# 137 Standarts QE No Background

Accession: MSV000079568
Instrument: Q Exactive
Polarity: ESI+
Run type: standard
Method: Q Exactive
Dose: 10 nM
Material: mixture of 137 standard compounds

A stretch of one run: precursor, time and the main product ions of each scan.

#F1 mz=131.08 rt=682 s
Peak m/z | rel. int. %
121.9664 | 3
116.9721 | 4
115.9644 | 18
107.9510 | 5
106.0154 | 2
98.0479 | 12
97.0101 | 30
89.9405 | 10
88.0048 | 100
85.0766 | 52
78.9997 | 5

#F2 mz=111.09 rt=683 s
Peak m/z | rel. int. %
111.0920 | 100
97.0100 | 25
96.0687 | 2
96.0562 | 2
94.0656 | 4
88.0048 | 53
78.9996 | 3

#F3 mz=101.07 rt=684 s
Peak m/z | rel. int. %
101.0714 | 100
99.0067 | 3
98.0078 | 3
89.0025 | 13
86.0844 | 3
84.0813 | 26
84.0688 | 13
83.0497 | 23
79.9973 | 2

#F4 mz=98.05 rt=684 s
Peak m/z | rel. int. %
98.0479 | 100
90.9484 | 5
87.0046 | 25
83.0565 | 5
81.0535 | 17
81.0453 | 87
77.9994 | 4
75.9484 | 3

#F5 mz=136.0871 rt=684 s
Peak m/z | rel. int. %
136.0870 | 100
121.0645 | 1
119.0606 | 5
109.0764 | 26
108.0891 | 1
107.0607 | 2
96.0688 | 22
95.0610 | 41
93.0452 | 2
83.0611 | 4
82.0657 | 2
80.0505 | 1

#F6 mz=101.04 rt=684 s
Peak m/z | rel. int. %
99.0065 | 8
98.0078 | 28
90.0012 | 30
89.0026 | 59
86.0438 | 6
84.0813 | 78
84.0689 | 50
83.0497 | 100
79.9971 | 7

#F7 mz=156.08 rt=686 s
Peak m/z | rel. int. %
139.0742 | 27
114.0665 | 8
110.0717 | 100
98.0480 | 27
97.0764 | 3
85.0402 | 2

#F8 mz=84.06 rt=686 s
Peak m/z | rel. int. %
84.0814 | 13
84.0641 | 44
84.0563 | 100
84.0451 | 64
83.0607 | 1

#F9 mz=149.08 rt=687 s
Peak m/z | rel. int. %
149.0823 | 100
140.0822 | 16
132.0562 | 5
131.0491 | 5
122.0715 | 65
121.9667 | 2
121.1018 | 2
121.0653 | 2
121.0287 | 31
111.0445 | 1
109.0763 | 2
109.0638 | 7
108.0686 | 15
108.0560 | 17
107.0865 | 2
107.0608 | 12
95.0612 | 2
93.0707 | 3
93.0339 | 3
91.0545 | 2
85.0402 | 3
83.0610 | 3
81.0454 | 9

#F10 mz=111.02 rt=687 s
Peak m/z | rel. int. %
97.0100 | 30
96.0561 | 3
94.0657 | 6
88.0048 | 100
78.9994 | 5

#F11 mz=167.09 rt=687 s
Peak m/z | rel. int. %
167.0928 | 19
150.1029 | 10
149.0235 | 3
126.1031 | 3
125.0825 | 100
124.0872 | 2
109.0764 | 5

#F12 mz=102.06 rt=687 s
Peak m/z | rel. int. %
85.0846 | 100
84.0815 | 92

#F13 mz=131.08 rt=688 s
Peak m/z | rel. int. %
116.9722 | 6
115.9646 | 18
98.0481 | 7
97.0100 | 37
89.9406 | 6
88.0048 | 100
85.0766 | 28
78.9997 | 7

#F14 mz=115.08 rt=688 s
Peak m/z | rel. int. %
98.0968 | 2
98.0604 | 4
98.0478 | 4
97.0760 | 15
97.0653 | 56
97.0404 | 4
87.0558 | 2
84.9896 | 2
82.0532 | 100
79.0550 | 4

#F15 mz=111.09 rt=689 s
Peak m/z | rel. int. %
111.0920 | 100
106.0153 | 2
97.0100 | 28
96.0687 | 1
96.0561 | 2
94.0656 | 3
88.0048 | 64
78.9996 | 2

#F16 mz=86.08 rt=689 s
Peak m/z | rel. int. %
86.0845 | 100
86.0799 | 61
86.0606 | 33
86.0436 | 45
86.0374 | 12
86.0062 | 1
85.0767 | 24

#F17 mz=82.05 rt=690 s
Peak m/z | rel. int. %
82.0658 | 78
82.0532 | 100
82.0486 | 49
81.0452 | 40

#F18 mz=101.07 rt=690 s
Peak m/z | rel. int. %
101.0714 | 100
99.0066 | 2
98.0079 | 12
93.9107 | 1
90.0015 | 6
89.0025 | 20
86.0846 | 6
86.0436 | 7
86.0120 | 1
85.0528 | 2
84.0814 | 22
84.0689 | 15
83.0497 | 35

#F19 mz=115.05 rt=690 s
Peak m/z | rel. int. %
115.0504 | 37
98.0975 | 2
98.0799 | 2
97.0653 | 61
97.0402 | 5
87.0560 | 4
82.0532 | 100
79.0550 | 3

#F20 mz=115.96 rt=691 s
Peak m/z | rel. int. %
98.0685 | 8
93.0373 | 33
92.9487 | 100
89.8616 | 3
88.0759 | 6
83.0565 | 4
75.0268 | 36

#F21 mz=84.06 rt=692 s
Peak m/z | rel. int. %
84.0814 | 13
84.0641 | 45
84.0562 | 100
84.0451 | 57
83.0611 | 1

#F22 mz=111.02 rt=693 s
Peak m/z | rel. int. %
97.0100 | 35
94.0657 | 4
88.0048 | 100
78.9996 | 4

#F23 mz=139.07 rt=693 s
Peak m/z | rel. int. %
122.0798 | 2
122.0717 | 17
121.1012 | 7
121.0288 | 12
116.9723 | 100
115.9644 | 34
98.9618 | 9
98.0720 | 6
98.0480 | 38
97.0765 | 9
97.0645 | 7
93.0705 | 4
83.0499 | 7

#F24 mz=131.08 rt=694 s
Peak m/z | rel. int. %
116.9719 | 4
115.9645 | 21
98.0481 | 5
97.0101 | 30
89.9406 | 5
88.0048 | 100
85.0767 | 22
78.9995 | 5

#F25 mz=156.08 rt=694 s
Peak m/z | rel. int. %
156.0761 | 3
139.0741 | 26
114.0667 | 7
110.0717 | 100
98.0479 | 22

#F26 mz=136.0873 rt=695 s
Peak m/z | rel. int. %
136.0870 | 100
121.0640 | 1
119.0604 | 3
109.0765 | 26
108.0892 | 1
96.0687 | 18
95.0609 | 38
93.0452 | 3
83.0609 | 3
82.0654 | 1

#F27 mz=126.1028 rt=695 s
Peak m/z | rel. int. %
126.1028 | 100
116.9722 | 1
111.0790 | 1
111.0559 | 1
109.0764 | 49
99.0921 | 5
98.0715 | 1
96.0813 | 1
86.0844 | 23
85.0766 | 45
85.0404 | 2
84.0814 | 8
84.0562 | 28
83.0610 | 6
82.0658 | 7

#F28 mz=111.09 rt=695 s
Peak m/z | rel. int. %
111.0921 | 100
106.0154 | 2
97.0101 | 28
96.0688 | 2
96.0562 | 2
94.0659 | 3
93.0705 | 2
88.0049 | 68
78.9996 | 3

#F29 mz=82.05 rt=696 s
Peak m/z | rel. int. %
82.0657 | 82
82.0532 | 100
82.0486 | 58
81.0454 | 48

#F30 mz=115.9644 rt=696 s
Peak m/z | rel. int. %
115.9644 | 90
93.0373 | 30
92.9486 | 100
88.0760 | 5
83.0564 | 7
75.0268 | 25

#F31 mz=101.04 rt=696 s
Peak m/z | rel. int. %
99.0065 | 6
98.0078 | 32
90.0012 | 27
89.0025 | 72
86.0844 | 8
86.0432 | 7
84.0813 | 66
84.0687 | 46
83.0498 | 100

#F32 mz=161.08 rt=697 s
Peak m/z | rel. int. %
161.0822 | 100
134.0715 | 19
133.0647 | 4
121.0636 | 19
120.0559 | 88
119.0607 | 9
117.0701 | 2
114.9567 | 7
111.0556 | 3
96.0449 | 9
95.0609 | 8
93.0453 | 37
79.0297 | 31

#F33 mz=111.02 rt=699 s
Peak m/z | rel. int. %
106.0153 | 2
97.0100 | 43
94.0656 | 5
88.0048 | 100
78.9995 | 5

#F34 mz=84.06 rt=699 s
Peak m/z | rel. int. %
84.0814 | 11
84.0641 | 39
84.0563 | 100
84.0451 | 57

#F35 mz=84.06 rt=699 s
Peak m/z | rel. int. %
84.0815 | 13
84.0644 | 45
84.0564 | 100
84.0451 | 58

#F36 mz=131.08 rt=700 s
Peak m/z | rel. int. %
116.9721 | 6
115.9643 | 23
107.9506 | 2
98.0480 | 5
97.0100 | 36
89.9405 | 6
88.0048 | 100
85.0766 | 23
78.9994 | 5

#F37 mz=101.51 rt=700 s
Peak m/z | rel. int. %
99.0066 | 45
95.9229 | 10
90.0012 | 89
86.0376 | 10
84.0814 | 81
84.0688 | 65
83.0499 | 100

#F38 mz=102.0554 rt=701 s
Peak m/z | rel. int. %
91.0011 | 100
90.0011 | 31

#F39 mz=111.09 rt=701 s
Peak m/z | rel. int. %
111.0921 | 98
97.0100 | 41
94.0657 | 2
88.0048 | 100
78.9996 | 4

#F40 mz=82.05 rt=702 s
Peak m/z | rel. int. %
82.0657 | 66
82.0532 | 100
82.0487 | 56
81.0454 | 36
